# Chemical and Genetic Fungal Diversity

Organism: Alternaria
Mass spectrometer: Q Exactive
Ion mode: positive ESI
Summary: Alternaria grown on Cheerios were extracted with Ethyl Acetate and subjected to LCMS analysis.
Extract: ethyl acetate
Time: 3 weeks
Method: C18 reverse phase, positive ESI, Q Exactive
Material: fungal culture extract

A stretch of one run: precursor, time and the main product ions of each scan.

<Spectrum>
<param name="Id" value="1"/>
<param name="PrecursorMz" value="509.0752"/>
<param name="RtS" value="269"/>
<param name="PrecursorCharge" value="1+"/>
<mz>207.0982 330.9883 331.9961 347.9913 348.9982 383.0075 388.0224 396.9971 409.9940 414.0016 425.0186 429.0122 452.0043 453.0125 454.0152 477.2075 491.2227 509.0751</mz>
<rel_int>3 4 4 12 5 5 3 9 4 4 3 2 5 69 8 4 2 100</rel_int>
</Spectrum>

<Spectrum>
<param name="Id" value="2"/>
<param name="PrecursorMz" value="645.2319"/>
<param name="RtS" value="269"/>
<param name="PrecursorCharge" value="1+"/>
<mz>336.0028 345.0157 374.0547 392.0652 393.0679 448.1276 449.1305</mz>
<rel_int>17 7 5 100 9 97 12</rel_int>
</Spectrum>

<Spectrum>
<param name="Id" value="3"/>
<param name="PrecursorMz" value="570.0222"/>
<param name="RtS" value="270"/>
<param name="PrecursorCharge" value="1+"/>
<mz>305.0175 307.0127 310.0639 333.0121 335.0077 354.0747 356.0693 363.0757 374.0795 389.0749 391.0698 392.0781 409.0807 413.1260 429.1426 431.1378 432.0961 570.0222</mz>
<rel_int>3 12 2 2 7 2 7 3 7 5 21 2 2 1 2 10 2 100</rel_int>
</Spectrum>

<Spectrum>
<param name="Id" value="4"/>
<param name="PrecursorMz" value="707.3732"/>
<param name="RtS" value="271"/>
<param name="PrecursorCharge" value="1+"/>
<mz>247.1661 343.1505 387.2128 388.2163</mz>
<rel_int>36 4 100 12</rel_int>
</Spectrum>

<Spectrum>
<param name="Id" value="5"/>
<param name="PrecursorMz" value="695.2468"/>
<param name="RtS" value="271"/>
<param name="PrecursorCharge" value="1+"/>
<mz>235.0406 253.0512 267.0306 268.0338 329.0821 343.0613 356.0693 357.0763 374.0795 375.0873 376.0905 393.0981 394.1011 416.1138 514.1268 515.1316 555.2006 695.2473</mz>
<rel_int>17 8 90 7 17 5 14 21 12 94 14 100 14 10 13 9 7 76</rel_int>
</Spectrum>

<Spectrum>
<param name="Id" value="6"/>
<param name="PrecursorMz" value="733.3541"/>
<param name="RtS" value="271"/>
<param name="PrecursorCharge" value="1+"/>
<mz>177.0516 259.1297 343.1502 413.1919 414.1951</mz>
<rel_int>4 14 4 100 14</rel_int>
</Spectrum>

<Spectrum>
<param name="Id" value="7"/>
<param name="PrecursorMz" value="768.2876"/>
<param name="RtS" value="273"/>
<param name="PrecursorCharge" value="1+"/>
<mz>307.0125 310.0638 335.0074 352.1507 353.1540 356.0692 363.0750 374.0796 391.0698 392.0725 409.0802 431.1375 432.0956 437.2144 438.2173 439.2259 571.1840 572.1868</mz>
<rel_int>34 9 21 9 9 33 11 32 86 22 8 44 9 23 30 9 100 19</rel_int>
</Spectrum>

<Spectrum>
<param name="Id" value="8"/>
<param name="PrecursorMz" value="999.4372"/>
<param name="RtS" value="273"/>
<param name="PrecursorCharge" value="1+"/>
<mz>237.0791 255.0896 359.1149 360.1182 377.1256 378.1291 395.1363 400.1415 499.1624 539.2297 678.2633 679.2749 680.2784</mz>
<rel_int>12 7 32 3 97 10 5 15 4 6 4 100 18</rel_int>
</Spectrum>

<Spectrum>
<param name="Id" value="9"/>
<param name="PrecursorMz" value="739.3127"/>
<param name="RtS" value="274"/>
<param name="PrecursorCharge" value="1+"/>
<mz>251.0356 259.0775 267.0307 293.0826 321.1691 322.1720 323.1744 343.1507 362.1166 363.1201 375.0872 383.1286 393.0982 401.1396 419.1455 442.1659 542.2314 739.3108</mz>
<rel_int>20 18 48 94 12 22 20 14 100 12 45 14 46 34 74 12 50 77</rel_int>
</Spectrum>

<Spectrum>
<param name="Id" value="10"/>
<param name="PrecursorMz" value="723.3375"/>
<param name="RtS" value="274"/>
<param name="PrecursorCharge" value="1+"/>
<mz>237.0791 255.0897 343.1502 359.1151 360.1186 377.1257 378.1292 395.1367 400.1417 401.2299 402.2345 403.1743 403.2203 421.1881 443.2459 583.2922 584.2964 723.3381</mz>
<rel_int>38 22 12 44 5 100 12 5 16 10 13 9 8 11 11 38 8 96</rel_int>
</Spectrum>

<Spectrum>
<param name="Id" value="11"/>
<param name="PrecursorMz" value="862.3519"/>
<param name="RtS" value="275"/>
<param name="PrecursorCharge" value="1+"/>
<mz>336.0029 345.0157 374.0548 392.0651 393.0679 448.1275 449.1305</mz>
<rel_int>14 6 4 100 10 87 9</rel_int>
</Spectrum>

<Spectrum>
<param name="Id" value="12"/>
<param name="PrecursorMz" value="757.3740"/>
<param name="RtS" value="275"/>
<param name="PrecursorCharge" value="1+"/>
<mz>203.1037 343.1503 401.1936 437.2144 438.2173</mz>
<rel_int>6 21 4 100 16</rel_int>
</Spectrum>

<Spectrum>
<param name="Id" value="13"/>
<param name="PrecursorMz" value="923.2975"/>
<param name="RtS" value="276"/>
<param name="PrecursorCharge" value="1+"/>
<mz>347.9914 396.9963 452.0054 453.0126 454.0155 509.0751 510.0781</mz>
<rel_int>3 3 4 50 6 100 15</rel_int>
</Spectrum>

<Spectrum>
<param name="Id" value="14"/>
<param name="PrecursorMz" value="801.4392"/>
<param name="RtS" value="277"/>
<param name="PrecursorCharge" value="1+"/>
<mz>247.1661 385.1973 387.2129 388.2161 434.2059 435.2134 437.2144 438.2175 439.2298 440.2330</mz>
<rel_int>31 7 100 14 6 9 50 10 78 16</rel_int>
</Spectrum>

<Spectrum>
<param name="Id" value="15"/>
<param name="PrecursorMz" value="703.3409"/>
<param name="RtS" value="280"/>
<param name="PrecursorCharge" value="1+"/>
<mz>163.0360 203.1036 243.1348 343.1502 344.1536 357.1659 369.2022 383.1815 384.1849</mz>
<rel_int>15 24 7 100 9 4 4 47 6</rel_int>
</Spectrum>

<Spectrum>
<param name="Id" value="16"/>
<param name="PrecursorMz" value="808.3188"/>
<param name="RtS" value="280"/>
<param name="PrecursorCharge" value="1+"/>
<mz>121.1008 202.1346 228.0589 230.0746 274.0642 307.0127 335.0074 351.0746 363.0749 391.0699 392.0724 396.0997 398.1396 414.1109 448.1274 471.1685 611.2147 612.2177</mz>
<rel_int>24 7 16 11 11 21 12 9 6 42 24 10 6 27 6 14 100 23</rel_int>
</Spectrum>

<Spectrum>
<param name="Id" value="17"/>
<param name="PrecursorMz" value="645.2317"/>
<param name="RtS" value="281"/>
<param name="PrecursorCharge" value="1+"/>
<mz>336.0029 345.0154 350.0546 374.0548 392.0651 393.0679 448.1276 449.1305</mz>
<rel_int>18 7 3 5 100 9 88 10</rel_int>
</Spectrum>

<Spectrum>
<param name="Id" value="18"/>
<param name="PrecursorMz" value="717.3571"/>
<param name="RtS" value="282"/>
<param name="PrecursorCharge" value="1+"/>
<mz>163.0360 177.0517 203.1037 229.1556 243.1348 357.1660 358.1694 369.2024 370.2056 383.1814 384.1848</mz>
<rel_int>8 6 5 3 16 39 4 11 12 100 11</rel_int>
</Spectrum>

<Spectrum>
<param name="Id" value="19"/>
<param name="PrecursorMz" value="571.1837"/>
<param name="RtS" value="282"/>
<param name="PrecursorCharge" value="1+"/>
<mz>165.0878 177.0878 195.0984 207.0982 307.0127 310.0639 335.0075 356.0693 363.0752 374.0795 375.0829 391.0699 392.0756 409.0801 431.1374 432.0956 432.1436 571.1843</mz>
<rel_int>11 14 13 15 65 14 39 44 15 40 7 100 25 9 48 14 7 53</rel_int>
</Spectrum>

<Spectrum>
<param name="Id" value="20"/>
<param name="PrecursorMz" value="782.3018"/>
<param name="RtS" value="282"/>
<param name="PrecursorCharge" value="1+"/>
<mz>277.1103 310.0641 356.0695 376.0941 383.1814 387.1486 388.0962 392.0660 406.0940 413.1264 417.1575 419.1747 431.1374 437.2146 439.2304 448.1288 585.2001 586.2037</mz>
<rel_int>12 12 39 11 14 10 38 22 21 12 11 18 67 36 18 13 100 22</rel_int>
</Spectrum>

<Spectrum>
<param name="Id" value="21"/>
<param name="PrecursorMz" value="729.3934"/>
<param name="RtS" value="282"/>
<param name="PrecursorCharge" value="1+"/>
<mz>163.0361 229.1556 243.1349 369.2024 370.2056 383.1816 384.1850</mz>
<rel_int>9 7 16 32 4 100 13</rel_int>
</Spectrum>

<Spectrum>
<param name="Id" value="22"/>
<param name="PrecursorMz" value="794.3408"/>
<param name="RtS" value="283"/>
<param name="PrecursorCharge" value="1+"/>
<mz>228.0589 230.0746 258.0694 307.0128 335.0076 336.0034 363.0742 370.1212 372.1363 391.0699 392.0668 393.0689 400.1315 439.1792 448.1276 449.1302 597.2368 598.2404</mz>
<rel_int>15 40 55 30 17 14 8 28 8 55 97 11 12 9 57 9 100 21</rel_int>
</Spectrum>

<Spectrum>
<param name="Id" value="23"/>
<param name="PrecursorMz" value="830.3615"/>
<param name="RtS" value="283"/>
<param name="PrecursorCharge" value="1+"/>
<mz>336.0028 392.0650 393.0675 415.2072 416.0771 417.0845 439.2297 443.1005 448.1274 449.1302 461.1483 470.1236 485.1478 486.1506 503.1584 504.1614 597.2367 615.2458</mz>
<rel_int>15 100 11 16 17 13 17 29 95 13 7 10 57 9 47 7 7 8</rel_int>
</Spectrum>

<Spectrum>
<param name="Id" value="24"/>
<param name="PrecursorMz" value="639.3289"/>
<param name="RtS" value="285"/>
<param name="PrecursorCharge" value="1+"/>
<mz>261.1135 272.0808 279.1259 280.1292 293.1324 297.1363 302.1417 337.1583 338.1613 369.1843 401.1613 419.1726 437.1828 442.1879 458.2196 598.2664 599.2694 639.3272</mz>
<rel_int>11 7 100 9 37 40 16 99 8 39 17 52 14 15 12 44 9 85</rel_int>
</Spectrum>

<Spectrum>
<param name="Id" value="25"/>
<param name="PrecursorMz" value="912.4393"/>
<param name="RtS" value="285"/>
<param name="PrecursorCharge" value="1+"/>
<mz>336.0028 392.0650 393.0681 411.2879 439.2297 447.3086 448.1275 449.1303 622.2791 623.2833 640.2894 649.3029 679.3123 680.3158 696.3126 697.3230 698.3261 716.1526</mz>
<rel_int>13 100 21 35 8 21 95 25 38 9 7 13 28 8 6 35 9 9</rel_int>
</Spectrum>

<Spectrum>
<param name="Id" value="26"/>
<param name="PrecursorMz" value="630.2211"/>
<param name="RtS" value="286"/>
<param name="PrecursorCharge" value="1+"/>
<mz>147.1163 288.0518 335.0074 374.0670 376.0838 378.0494 378.0985 391.0695 392.0689 406.0933 407.0963 433.1163 434.1137 448.1267 476.2077 539.1955 570.2126 571.2159</mz>
<rel_int>5 4 5 5 12 5 12 10 7 100 29 22 8 5 7 4 53 29</rel_int>
</Spectrum>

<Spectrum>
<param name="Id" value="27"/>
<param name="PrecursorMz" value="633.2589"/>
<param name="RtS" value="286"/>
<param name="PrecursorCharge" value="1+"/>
<mz>270.0413 288.0525 361.0240 392.0655 408.0977 409.0995 416.0750 417.0826 425.1274 443.1008 448.1287 470.1241 485.1481 486.1523 503.1583 554.2178 573.2203 597.2358</mz>
<rel_int>14 13 14 19 24 18 32 24 13 50 14 20 100 20 57 13 22 19</rel_int>
</Spectrum>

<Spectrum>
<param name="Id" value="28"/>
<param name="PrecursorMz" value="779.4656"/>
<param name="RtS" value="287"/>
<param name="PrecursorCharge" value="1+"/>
<mz>247.1661 248.1695 279.1259 401.2283 402.2318 419.1728</mz>
<rel_int>43 3 5 100 14 4</rel_int>
</Spectrum>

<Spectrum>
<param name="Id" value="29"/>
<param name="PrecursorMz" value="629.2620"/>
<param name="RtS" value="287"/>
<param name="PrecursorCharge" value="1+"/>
<mz>147.1164 374.0677 376.0834 378.0984 406.0934 407.0964 539.1956 570.2127 571.2161 629.2621</mz>
<rel_int>4 4 10 10 100 10 5 66 12 4</rel_int>
</Spectrum>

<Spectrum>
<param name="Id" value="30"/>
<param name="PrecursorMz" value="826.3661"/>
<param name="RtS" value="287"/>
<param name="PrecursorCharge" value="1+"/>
<mz>336.0028 342.0899 374.0597 376.0828 378.0981 392.0650 393.0677 406.0932 407.0961 416.1506 448.1274 449.1304 483.1700 539.1951 570.2126 571.2159 629.2617 630.2653</mz>
<rel_int>8 3 3 6 5 61 7 86 11 3 51 7 3 11 100 22 17 5</rel_int>
</Spectrum>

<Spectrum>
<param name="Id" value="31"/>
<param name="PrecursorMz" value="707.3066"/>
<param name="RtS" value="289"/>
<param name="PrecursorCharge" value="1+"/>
<mz>237.0791 249.0791 255.0896 313.1099 331.1207 373.1312 374.1348 391.1414 392.1447 409.1517 414.1573 527.1935 707.3069</mz>
<rel_int>20 3 11 7 7 52 6 100 11 4 17 6 55</rel_int>
</Spectrum>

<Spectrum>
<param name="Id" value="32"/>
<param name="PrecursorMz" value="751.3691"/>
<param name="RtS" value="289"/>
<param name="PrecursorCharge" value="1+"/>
<mz>237.0790 255.0896 267.0305 313.1098 331.1206 357.1667 373.1306 374.1341 389.1031 391.1414 392.1445 407.1138 414.1574 417.1977 443.2450 597.3078 598.3113 751.3708</mz>
<rel_int>28 15 8 9 9 8 54 6 10 100 12 7 19 9 13 30 6 75</rel_int>
</Spectrum>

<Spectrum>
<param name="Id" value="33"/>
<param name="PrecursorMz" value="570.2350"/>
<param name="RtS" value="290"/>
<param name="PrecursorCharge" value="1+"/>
<mz>237.0792 249.0792 255.0898 270.0414 288.0520 313.1114 331.1207 373.1312 374.0699 376.0836 378.0986 391.1416 392.0779 392.1452 406.0934 407.0967 414.1576 551.3108</mz>
<rel_int>53 7 28 8 9 12 14 55 8 12 14 100 10 10 85 10 31 7</rel_int>
</Spectrum>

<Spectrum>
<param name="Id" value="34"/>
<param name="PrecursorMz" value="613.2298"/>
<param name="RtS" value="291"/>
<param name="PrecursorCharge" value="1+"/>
<mz>272.0799 274.0640 276.0798 294.0904 307.0128 335.0075 391.0701 392.0772 398.1161 412.1552 416.1266 417.1300 430.1656 460.2354 473.1841 527.1943 570.2126 613.2295</mz>
<rel_int>18 42 44 31 54 30 64 82 37 15 100 17 25 44 77 17 52 75</rel_int>
</Spectrum>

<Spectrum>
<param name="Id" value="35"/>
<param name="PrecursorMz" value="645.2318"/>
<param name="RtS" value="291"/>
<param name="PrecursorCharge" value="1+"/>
<mz>336.0027 345.0156 374.0545 392.0650 393.0678 448.1275 449.1304</mz>
<rel_int>17 6 4 98 9 100 12</rel_int>
</Spectrum>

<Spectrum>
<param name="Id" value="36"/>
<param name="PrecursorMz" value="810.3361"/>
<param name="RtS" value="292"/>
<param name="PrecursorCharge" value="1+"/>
<mz>121.1008 274.0642 276.0797 294.0903 307.0128 335.0078 391.0699 392.0668 393.0698 398.1159 416.1265 417.1302 448.1277 449.1314 473.1842 612.2188 613.2302 614.2335</mz>
<rel_int>13 20 26 21 27 16 43 75 13 25 63 10 56 13 50 14 100 19</rel_int>
</Spectrum>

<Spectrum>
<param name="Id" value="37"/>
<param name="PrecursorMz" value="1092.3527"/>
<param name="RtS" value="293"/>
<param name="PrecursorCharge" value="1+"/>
<mz>336.0027 345.0152 374.0545 392.0647 393.0676 448.1272 449.1302</mz>
<rel_int>18 7 5 100 10 95 10</rel_int>
</Spectrum>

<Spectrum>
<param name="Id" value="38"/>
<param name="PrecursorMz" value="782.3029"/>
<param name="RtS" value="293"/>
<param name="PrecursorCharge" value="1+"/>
<mz>310.0639 355.1507 356.0692 376.0941 385.1321 388.0956 390.0644 392.0652 401.2281 402.2322 406.0933 407.0966 419.1739 431.1374 448.1282 584.1889 585.1992 586.2025</mz>
<rel_int>8 9 34 10 10 41 9 33 13 9 37 18 11 46 25 9 100 24</rel_int>
</Spectrum>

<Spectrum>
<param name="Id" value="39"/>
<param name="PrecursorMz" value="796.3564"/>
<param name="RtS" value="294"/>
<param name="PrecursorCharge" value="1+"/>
<mz>262.1005 307.0125 335.0074 336.0029 384.1367 391.0697 392.0664 393.0686 402.1470 419.1733 429.1944 448.1273 449.1306 459.2050 460.2087 569.2413 599.2519 600.2551</mz>
<rel_int>10 12 8 13 7 30 100 14 14 10 12 67 13 46 8 6 74 16</rel_int>
</Spectrum>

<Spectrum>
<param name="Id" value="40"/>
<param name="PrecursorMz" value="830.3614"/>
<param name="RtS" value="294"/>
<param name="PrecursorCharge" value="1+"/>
<mz>336.0028 345.0153 374.0547 392.0650 393.0678 448.1275 449.1306 485.1483 503.1584 554.2174 597.2360 615.2459 633.2561</mz>
<rel_int>12 5 3 95 11 100 16 5 5 5 4 5 5</rel_int>
</Spectrum>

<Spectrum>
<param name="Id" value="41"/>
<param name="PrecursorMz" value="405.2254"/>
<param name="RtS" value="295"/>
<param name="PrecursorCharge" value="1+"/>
<mz>81.0697 95.0489 95.0853 107.0852 109.1009 123.0437 125.0958 141.0543 145.1008 147.1164 185.1319 187.1477 221.1156 259.1320 309.1840 327.1943 345.2056 405.2206</mz>
<rel_int>35 33 27 52 35 40 30 34 48 35 23 50 38 35 33 88 24 100</rel_int>
</Spectrum>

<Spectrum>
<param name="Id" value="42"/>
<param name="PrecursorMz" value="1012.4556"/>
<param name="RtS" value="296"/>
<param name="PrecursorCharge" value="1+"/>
<mz>336.0026 388.0828 389.0900 392.0651 402.0977 408.1736 413.0760 426.1838 438.1837 448.1274 458.1613 526.2239 605.2786 607.2937 635.2877 636.2912 653.2981 654.3023</mz>
<rel_int>11 50 42 77 15 13 14 19 33 50 76 13 22 16 100 22 82 18</rel_int>
</Spectrum>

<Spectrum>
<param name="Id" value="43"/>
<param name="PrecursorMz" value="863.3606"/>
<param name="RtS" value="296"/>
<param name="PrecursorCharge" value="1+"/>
<mz>332.0802 336.0027 345.0156 392.0649 393.0677 394.0431 425.1268 448.1277 449.1316 469.1529 561.2102 576.2260 604.2209 605.2239 622.2307 623.2338 666.2573 667.2601</mz>
<rel_int>4 13 5 97 11 6 7 100 14 17 5 12 20 4 18 5 20 5</rel_int>
</Spectrum>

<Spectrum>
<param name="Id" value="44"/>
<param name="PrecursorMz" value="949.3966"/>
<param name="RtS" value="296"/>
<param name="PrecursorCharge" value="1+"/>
<mz>273.0076 336.0027 340.0130 345.0156 374.0544 392.0650 393.0678 413.0780 414.0856 415.0892 448.1273 449.1302 512.1722 691.2594 734.2827 735.2861 752.2922 753.2951</mz>
<rel_int>4 14 6 5 4 100 11 12 47 6 85 12 5 4 20 6 16 5</rel_int>
</Spectrum>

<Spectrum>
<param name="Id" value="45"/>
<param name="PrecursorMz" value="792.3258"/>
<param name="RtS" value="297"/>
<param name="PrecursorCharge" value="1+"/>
<mz>336.0027 345.0152 374.0550 392.0650 393.0678 448.1275 449.1305</mz>
<rel_int>12 4 3 90 11 100 16</rel_int>
</Spectrum>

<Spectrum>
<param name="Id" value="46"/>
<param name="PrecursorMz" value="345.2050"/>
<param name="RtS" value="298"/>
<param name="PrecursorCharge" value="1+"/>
<mz>95.0488 105.0696 107.0852 109.1009 119.0851 121.1008 123.0437 141.0543 145.1007 147.1164 159.1163 178.0833 187.1476 223.9996 287.1633 309.1839 327.1943 345.2030</mz>
<rel_int>46 25 30 24 22 23 65 55 64 100 41 28 47 34 31 37 74 70</rel_int>
</Spectrum>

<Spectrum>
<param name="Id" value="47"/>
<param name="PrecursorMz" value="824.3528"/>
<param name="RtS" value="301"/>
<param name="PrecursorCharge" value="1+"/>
<mz>336.0032 345.0154 390.0678 392.0653 393.0699 406.0935 415.1425 419.1742 421.0808 422.0872 446.1321 448.1277 449.1307 526.1874 527.1903 609.2358 627.2463 628.2498</mz>
<rel_int>13 5 6 100 17 31 6 5 6 5 5 96 20 26 6 15 20 5</rel_int>
</Spectrum>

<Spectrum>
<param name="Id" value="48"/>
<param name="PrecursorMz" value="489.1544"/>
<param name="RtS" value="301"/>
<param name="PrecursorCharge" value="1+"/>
<mz>278.9817 334.9947 336.0029 345.0155 350.0546 374.0547 391.0569 392.0650 393.0679 448.1275 449.1306</mz>
<rel_int>4 4 22 11 5 6 4 100 11 64 9</rel_int>
</Spectrum>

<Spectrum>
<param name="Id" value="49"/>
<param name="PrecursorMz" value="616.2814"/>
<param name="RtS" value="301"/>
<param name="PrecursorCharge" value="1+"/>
<mz>163.0724 177.0880 207.0985 283.1507 363.1125 419.1745 420.1777</mz>
<rel_int>3 14 15 5 3 100 11</rel_int>
</Spectrum>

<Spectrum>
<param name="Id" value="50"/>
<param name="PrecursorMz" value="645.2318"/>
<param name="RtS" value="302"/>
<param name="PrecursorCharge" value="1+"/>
<mz>336.0028 345.0156 374.0544 392.0651 393.0680 448.1276 449.1305</mz>
<rel_int>16 7 5 98 11 100 13</rel_int>
</Spectrum>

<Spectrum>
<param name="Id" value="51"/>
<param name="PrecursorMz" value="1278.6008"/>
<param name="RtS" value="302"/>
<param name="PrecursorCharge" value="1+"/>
<mz>336.0030 392.0651 393.0676 394.0433 425.1266 448.1278 449.1320 469.1529 534.1893 549.2281 561.2094 576.2261 604.2208 622.2308 623.2346 666.2573 667.2606 863.3611</mz>
<rel_int>9 90 9 5 7 100 11 14 6 4 6 14 18 35 6 42 6 4</rel_int>
</Spectrum>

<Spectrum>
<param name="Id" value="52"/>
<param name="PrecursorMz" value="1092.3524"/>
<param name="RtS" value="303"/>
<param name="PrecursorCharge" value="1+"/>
<mz>336.0026 345.0152 374.0545 392.0647 393.0675 448.1270 449.1300</mz>
<rel_int>18 8 5 100 9 87 9</rel_int>
</Spectrum>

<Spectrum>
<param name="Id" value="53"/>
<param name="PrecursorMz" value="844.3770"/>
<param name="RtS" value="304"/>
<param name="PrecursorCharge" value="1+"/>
<mz>264.0802 292.0746 293.0826 311.0932 330.1270 334.1091 336.0033 348.1373 377.1399 392.0653 393.0681 429.2253 438.2238 448.1275 449.1300 450.1693 451.1732 647.2728</mz>
<rel_int>15 17 55 51 13 18 13 22 11 100 18 14 23 82 19 73 10 29</rel_int>
</Spectrum>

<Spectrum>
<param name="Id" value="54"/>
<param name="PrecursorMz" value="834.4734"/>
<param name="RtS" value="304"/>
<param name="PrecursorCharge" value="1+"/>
<mz>419.1763 419.2387 420.2460 438.2236 439.2269</mz>
<rel_int>13 100 13 14 3</rel_int>
</Spectrum>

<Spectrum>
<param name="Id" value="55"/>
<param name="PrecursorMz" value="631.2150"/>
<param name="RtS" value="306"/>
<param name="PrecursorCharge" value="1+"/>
<mz>334.9955 336.0030 336.0401 345.0157 360.0393 378.0496 379.0526 392.0654 393.0683 416.1269 433.1175 434.1120 435.1151 448.1276 449.1305</mz>
<rel_int>3 12 3 11 5 95 10 66 7 4 3 100 11 43 5</rel_int>
</Spectrum>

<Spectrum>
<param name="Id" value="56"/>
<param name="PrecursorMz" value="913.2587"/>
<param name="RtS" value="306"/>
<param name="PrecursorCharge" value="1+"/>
<mz>336.0027 345.0157 374.0548 392.0652 393.0681 394.0699 438.2233 447.1204 448.1276 449.1307 450.1318 521.0659 539.0758 674.1417 698.1431 716.1533 717.1558</mz>
<rel_int>17 6 4 100 17 4 7 6 85 21 5 4 6 10 3 44 9</rel_int>
</Spectrum>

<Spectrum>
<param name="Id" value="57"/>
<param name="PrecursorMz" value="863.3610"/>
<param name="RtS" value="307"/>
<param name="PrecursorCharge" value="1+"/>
<mz>332.0802 336.0028 345.0157 374.0545 392.0650 393.0678 394.0435 425.1264 448.1277 449.1314 469.1528 534.1886 561.2106 576.2260 604.2210 622.2308 623.2350 666.2576</mz>
<rel_int>4 13 5 4 100 9 6 6 99 11 15 4 5 12 18 19 4 18</rel_int>
</Spectrum>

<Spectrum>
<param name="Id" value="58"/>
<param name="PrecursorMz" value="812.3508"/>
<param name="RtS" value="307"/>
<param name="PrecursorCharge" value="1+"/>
<mz>307.0125 335.0070 336.0028 345.0157 374.0550 391.0699 392.0653 393.0684 397.1972 438.2235 445.1892 448.1275 449.1304 475.2005 597.2363 598.2394 615.2460 616.2492</mz>
<rel_int>6 4 13 4 4 11 94 16 5 15 7 100 20 4 18 3 37 8</rel_int>
</Spectrum>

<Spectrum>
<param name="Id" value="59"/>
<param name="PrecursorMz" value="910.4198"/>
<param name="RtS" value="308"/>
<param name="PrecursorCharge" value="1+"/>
<mz>336.0027 345.0158 374.0553 390.0695 392.0650 393.0680 438.2238 446.1318 448.1274 449.1304 639.2823 695.3089 713.3186 714.1562</mz>
<rel_int>12 4 3 5 91 15 5 5 100 20 3 4 8 4</rel_int>
</Spectrum>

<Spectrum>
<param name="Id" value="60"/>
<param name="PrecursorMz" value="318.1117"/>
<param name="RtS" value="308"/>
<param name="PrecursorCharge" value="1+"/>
<mz>95.0489 123.0437 229.0738 236.0572 254.0689 272.0798 273.0833 277.0851 290.0904 295.0956 313.1061 318.1128</mz>
<rel_int>3 3 3 4 12 100 6 5 28 24 3 4</rel_int>
</Spectrum>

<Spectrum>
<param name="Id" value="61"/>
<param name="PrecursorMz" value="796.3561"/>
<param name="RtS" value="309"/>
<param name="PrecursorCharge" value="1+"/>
<mz>336.0028 345.0158 374.0552 378.1349 379.1379 391.0685 392.0652 393.0680 427.1424 448.1276 449.1306 516.1667 599.2520</mz>
<rel_int>15 5 4 34 5 5 100 14 7 90 16 5 9</rel_int>
</Spectrum>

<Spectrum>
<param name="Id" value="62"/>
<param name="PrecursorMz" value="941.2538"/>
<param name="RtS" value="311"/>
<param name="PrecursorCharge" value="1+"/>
<mz>336.0029 345.0155 374.0547 392.0650 393.0678 448.1275 449.1305</mz>
<rel_int>16 6 4 100 12 96 13</rel_int>
</Spectrum>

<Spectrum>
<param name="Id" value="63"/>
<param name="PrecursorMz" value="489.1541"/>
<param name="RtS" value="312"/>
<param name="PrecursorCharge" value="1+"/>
<mz>278.9814 334.9947 336.0027 345.0153 350.0544 374.0545 391.0569 392.0648 393.0678 448.1273 449.1304</mz>
<rel_int>3 3 21 10 4 6 3 100 11 76 10</rel_int>
</Spectrum>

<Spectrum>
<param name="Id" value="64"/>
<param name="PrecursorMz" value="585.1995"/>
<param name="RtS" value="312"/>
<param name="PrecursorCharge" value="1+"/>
<mz>265.0020 281.0465 307.0127 308.0154 334.0353 334.0728 335.0074 336.0101 362.0674 363.0749 381.0852 391.0699 392.0734 409.0806 432.0963 585.1995</mz>
<rel_int>4 4 85 7 4 6 45 4 5 18 3 100 12 9 10 29</rel_int>
</Spectrum>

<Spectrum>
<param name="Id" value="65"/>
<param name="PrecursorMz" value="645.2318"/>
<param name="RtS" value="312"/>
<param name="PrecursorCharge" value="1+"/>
<mz>336.0029 345.0154 374.0549 392.0650 393.0680 448.1275 449.1303</mz>
<rel_int>15 6 4 92 9 100 12</rel_int>
</Spectrum>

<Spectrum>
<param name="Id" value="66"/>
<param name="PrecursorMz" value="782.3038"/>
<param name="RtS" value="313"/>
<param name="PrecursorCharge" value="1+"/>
<mz>229.1556 307.0127 308.0158 335.0075 336.0085 363.0750 369.2024 391.0700 392.0701 409.0807 432.0962 448.1281 585.1999 586.2034</mz>
<rel_int>4 47 4 30 4 15 8 100 19 11 9 4 59 13</rel_int>
</Spectrum>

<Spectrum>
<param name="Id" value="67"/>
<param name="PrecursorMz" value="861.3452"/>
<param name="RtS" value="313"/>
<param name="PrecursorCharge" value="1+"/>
<mz>336.0028 345.0202 392.0652 393.0678 401.0532 411.0614 413.0779 448.1276 449.1304 531.1943 559.1878 563.1941 574.2104 575.2135 602.2055 620.2157 664.2420 665.2451</mz>
<rel_int>15 4 100 10 4 4 12 83 9 6 7 4 86 15 12 13 35 7</rel_int>
</Spectrum>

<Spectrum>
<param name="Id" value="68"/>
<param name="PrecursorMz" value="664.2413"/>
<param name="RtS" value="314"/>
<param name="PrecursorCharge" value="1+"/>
<mz>280.1814 293.1523 308.1759 328.0128 344.9914 401.0542 411.0615 413.0778 531.1938 546.2174 547.2027 559.1879 563.1949 574.2103 575.2133 602.2055 603.2089 664.2417</mz>
<rel_int>4 4 5 4 3 5 7 18 9 5 4 8 4 100 21 12 3 20</rel_int>
</Spectrum>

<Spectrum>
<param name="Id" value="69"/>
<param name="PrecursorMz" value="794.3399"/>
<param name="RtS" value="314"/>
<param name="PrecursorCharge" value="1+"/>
<mz>188.1555 307.0128 335.0077 336.0046 363.0748 390.0700 391.0701 392.0675 393.0685 409.0804 419.1749 432.0963 439.1788 448.1278 449.1305 579.2262 580.2286 597.2365</mz>
<rel_int>6 45 29 9 14 4 100 61 6 9 11 11 5 43 6 70 16 12</rel_int>
</Spectrum>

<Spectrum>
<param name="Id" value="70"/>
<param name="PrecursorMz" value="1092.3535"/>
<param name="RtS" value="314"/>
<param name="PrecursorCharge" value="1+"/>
<mz>336.0025 345.0151 374.0545 392.0646 393.0674 448.1269 449.1299</mz>
<rel_int>18 7 5 96 10 100 13</rel_int>
</Spectrum>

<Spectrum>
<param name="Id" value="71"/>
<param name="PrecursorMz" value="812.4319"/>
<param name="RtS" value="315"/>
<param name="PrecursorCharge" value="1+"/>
<mz>307.0128 335.0080 336.0034 391.0695 392.0656 393.0684 399.2127 400.1340 400.2156 436.2075 445.1902 448.1274 449.1307 475.1993 597.2371 615.2466 616.2504</mz>
<rel_int>5 4 5 11 36 6 100 5 13 11 10 34 7 6 8 38 9</rel_int>
</Spectrum>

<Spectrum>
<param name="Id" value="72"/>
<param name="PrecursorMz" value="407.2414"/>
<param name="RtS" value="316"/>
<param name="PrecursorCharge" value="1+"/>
<mz>81.0697 95.0489 95.0853 107.0852 109.1009 119.0852 120.0652 121.1008 123.0437 133.1009 141.0543 147.1164 189.1634 311.1996 329.2100 347.2204 371.2205 389.2319</mz>
<rel_int>44 39 44 45 90 48 45 38 100 40 34 41 51 51 89 29 63 52</rel_int>
</Spectrum>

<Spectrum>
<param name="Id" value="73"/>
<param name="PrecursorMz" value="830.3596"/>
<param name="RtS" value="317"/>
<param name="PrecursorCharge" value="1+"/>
<mz>275.0720 336.0027 345.0154 392.0651 393.0679 416.0753 417.0831 425.1266 438.2238 443.1004 448.1276 449.1307 470.1173 485.1479 503.1587 597.2374 615.2460 633.2591</mz>
<rel_int>5 12 4 90 12 7 5 5 8 14 100 16 4 27 23 5 7 5</rel_int>
</Spectrum>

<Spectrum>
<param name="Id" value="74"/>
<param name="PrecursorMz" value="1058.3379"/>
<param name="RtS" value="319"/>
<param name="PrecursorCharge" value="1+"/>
<mz>229.0665 275.0720 336.0028 390.0636 392.0651 393.0678 433.1305 448.1273 449.1305 526.0955 610.2067 612.2220 666.1417 698.1308 700.1573 861.2295 879.2402 1058.3365</mz>
<rel_int>6 12 14 8 100 8 6 69 7 16 14 9 13 18 6 6 5 15</rel_int>
</Spectrum>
